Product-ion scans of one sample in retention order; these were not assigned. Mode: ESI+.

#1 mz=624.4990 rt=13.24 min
**Dominant** 194.1561, 294.2470
**Intermediate** 312.2523, 312.2731, 606.5060, 313.2737, 624.5082
**Minor** 607.4957, 295.2579, 410.0941, 354.2587, 244.1790, 269.1488, 369.2970, 480.3211, 166.1610, 368.2720, 437.3026, 392.2556, 280.2320, 585.3556, 383.3284, 294.2608, 298.2515, 224.1694, 584.3176, 606.3820, 239.2390

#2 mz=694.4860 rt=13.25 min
**Dominant** 133.0933, 117.0907, 456.2624, 115.0787
**Intermediate** 562.4630, 659.4791, 197.2347, 231.1591, 447.3289, 575.4755, 98.0883, 396.3330, 605.4755, 638.3211, 411.4383, 500.3737, 597.2718, 666.4293, 233.1744, 407.2519, 440.1992, 449.4139, 637.5228, 686.4848, 424.3472, 632.5619

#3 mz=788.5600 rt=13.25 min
**Dominant** 788.5607
**Minor** 458.3143, 365.2521, 320.2234, 415.2294, 101.0958, 453.3563, 533.3264, 571.3034, 619.9410, 701.5934, 442.2986, 533.3055, 263.1952, 307.1884, 356.0606, 586.3522, 700.3907, 100.1142, 291.2158, 357.1334, 369.2700, 434.4544, 623.4423, 689.3041, 715.8839, 776.4776

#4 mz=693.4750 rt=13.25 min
**Dominant** 323.3957, 552.5010
**Intermediate** 425.2608, 275.1216, 332.1635, 285.2596, 650.4547, 516.4996, 619.2506, 351.1894, 505.3834, 665.4421, 678.7217, 291.2121, 473.2957, 184.9673, 207.0649, 335.0461, 632.5121, 652.4101, 371.0959, 457.2157, 561.3480, 612.9396, 675.3586, 138.0957, 449.2861, 561.4236

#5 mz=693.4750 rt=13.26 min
**Dominant** 630.5682, 665.4647, 309.2423, 406.1728, 637.4626, 257.1549, 431.2846, 386.0266, 273.2121, 480.8558, 621.9957, 204.1509, 214.1537, 421.2487, 434.2524
**Intermediate** 449.2901, 560.4222, 576.3822, 117.0859, 516.2424, 536.5105, 631.3996, 633.4542, 654.4498

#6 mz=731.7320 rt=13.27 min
**Dominant** 366.3728
**Minor** 366.3905, 367.3875, 367.3747, 686.4112, 402.2135, 179.0747, 284.2984, 484.4024, 686.4446

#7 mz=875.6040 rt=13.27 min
**Dominant** 875.6111
**Minor** 221.0826, 117.0911, 457.2744, 446.2899, 407.2708, 824.0412, 517.2469, 357.0739, 545.6560, 659.4816, 862.1146, 263.1241, 335.2547, 397.2236, 553.8857, 577.1180, 623.4298, 857.4494, 750.4821, 356.0684, 495.8876, 515.3392, 706.4788, 601.5289, 642.1938, 789.2627, 817.8875

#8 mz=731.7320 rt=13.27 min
**Dominant** 366.3730
**Intermediate** 367.3762
**Minor** 352.2357, 686.4946, 419.3177, 279.8411, 89.0577, 248.1586, 391.1766, 570.5687, 392.1734, 667.4962, 696.5335, 536.7298, 281.2053, 255.2066, 590.4975, 673.5418, 473.0692, 195.0041, 341.3031, 495.2361, 505.3949, 572.4357, 626.9560, 100.1170, 712.5338, 279.0964

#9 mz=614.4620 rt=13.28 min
**Dominant** 394.3708, 170.1240, 353.2190, 133.0904, 299.2792
**Intermediate** 326.2984, 528.4668, 103.0795, 254.2068, 415.2507, 581.4402, 514.9816, 327.3153, 517.3802, 209.1910, 117.0911, 290.0404, 323.2183, 327.2536, 327.2962, 571.7939, 123.1132, 269.1166, 100.1074, 280.2530, 354.0187, 533.9418

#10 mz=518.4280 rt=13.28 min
**Dominant** 100.1161, 227.2034
**Intermediate** 208.0622, 477.2879, 478.3107, 460.3754, 100.1067, 462.8172, 500.4083

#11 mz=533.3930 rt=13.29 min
**Dominant** 533.3852
**Intermediate** 434.0172, 147.0064, 470.3235, 494.2628
**Minor** 404.4801, 399.4097, 443.4265, 189.0954, 446.3404, 429.1699, 365.2330, 237.0727, 319.2237, 249.1346, 457.2134, 491.3624, 327.2277, 422.3674, 461.2649, 100.1170, 114.0522, 403.1055, 478.3047, 494.2487, 506.2776

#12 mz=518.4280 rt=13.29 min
**Dominant** 100.1121, 402.1141, 147.0675, 414.3294
**Intermediate** 133.0873, 473.4324, 235.1671, 437.9604, 478.1831, 164.1122, 501.2961, 196.9958, 263.0823, 420.3484, 460.3754, 477.4184, 117.0844, 119.0839, 182.1538, 199.9811, 274.0652

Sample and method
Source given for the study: cover crops
Preparation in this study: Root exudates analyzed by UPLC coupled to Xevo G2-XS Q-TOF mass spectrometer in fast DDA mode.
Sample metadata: material: root exudate
Data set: CoverCrop RootExudates LCMS/MS DDA
Keywords: cover crops
Repository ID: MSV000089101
